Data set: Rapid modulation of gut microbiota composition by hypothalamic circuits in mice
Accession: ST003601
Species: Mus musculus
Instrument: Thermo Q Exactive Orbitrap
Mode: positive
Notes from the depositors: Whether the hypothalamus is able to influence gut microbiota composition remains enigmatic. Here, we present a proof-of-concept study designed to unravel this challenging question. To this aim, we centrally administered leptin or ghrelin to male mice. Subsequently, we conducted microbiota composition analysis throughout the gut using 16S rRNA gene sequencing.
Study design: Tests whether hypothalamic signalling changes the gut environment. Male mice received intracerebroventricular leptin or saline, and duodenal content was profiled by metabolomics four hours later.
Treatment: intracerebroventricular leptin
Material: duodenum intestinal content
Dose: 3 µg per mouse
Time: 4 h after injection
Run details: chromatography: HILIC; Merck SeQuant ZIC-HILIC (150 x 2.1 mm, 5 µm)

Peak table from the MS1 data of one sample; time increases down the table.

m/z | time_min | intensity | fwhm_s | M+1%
82.0526 | 31.38 | 9.3e4 | 39 | -
116.0706 | 31.43 | 1.7e6 | 133 | -
74.0965 | 31.43 | 8.8e5 | 81 | -
72.0808 | 31.43 | 7.4e5 | 29 | -
88.0756 | 31.43 | 5.4e5 | 23 | -
79.9898 | 31.43 | 4.2e5 | 39 | -
60.0447 | 31.43 | 3.5e5 | 26 | -
60.0810 | 31.43 | 3.1e5 | 45 | -
105.0423 | 31.48 | 1.1e6 | 23 | -
76.0393 | 31.48 | 3.6e5 | 68 | -
67.0418 | 31.48 | 3.0e5 | 133 | -
81.0418 | 31.48 | 1.1e5 | 23 | -
84.0807 | 31.54 | 1.4e6 | 33 | -
146.9803 | 31.54 | 1.1e6 | 46 | -
108.0682 | 31.54 | 6.2e5 | 52 | -
83.0404 | 31.54 | 1.7e5 | 55 | -
83.0652 | 31.54 | 8.8e4 | 23 | -
79.0293 | 31.65 | 3.7e5 | 26 | -
81.0422 | 31.65 | 1.0e5 | 29 | -
60.0447 | 31.76 | 3.7e5 | 16 | -
84.0443 | 31.76 | 1.1e5 | 55 | -
88.0757 | 31.81 | 5.2e5 | 39 | -
83.0397 | 31.81 | 1.3e5 | 16 | -
105.0423 | 31.87 | 8.8e5 | 29 | -
74.0601 | 32.03 | 2.3e5 | 35 | -
81.0649 | 32.03 | 3.2e4 | 32 | -
60.0447 | 32.08 | 3.2e5 | 35 | -
79.9898 | 32.13 | 3.7e5 | 36 | -
60.0810 | 32.13 | 3.1e5 | 45 | -
83.0402 | 32.13 | 1.7e5 | 29 | -
81.0478 | 32.13 | 1.2e5 | 23 | -
108.0574 | 32.13 | 8.8e4 | 61 | -
82.0526 | 32.29 | 7.0e4 | 13 | -
83.0800 | 32.35 | 1.2e5 | 26 | -
84.0443 | 32.56 | 9.1e4 | 29 | -
83.0814 | 32.62 | 9.7e4 | 26 | -
108.0682 | 32.83 | 6.0e5 | 42 | -
137.0458 | 32.83 | 5.7e5 | 45 | -
79.9898 | 32.83 | 3.8e5 | 42 | -
74.0600 | 32.83 | 2.3e5 | 26 | -
67.0418 | 32.89 | 2.6e5 | 29 | -
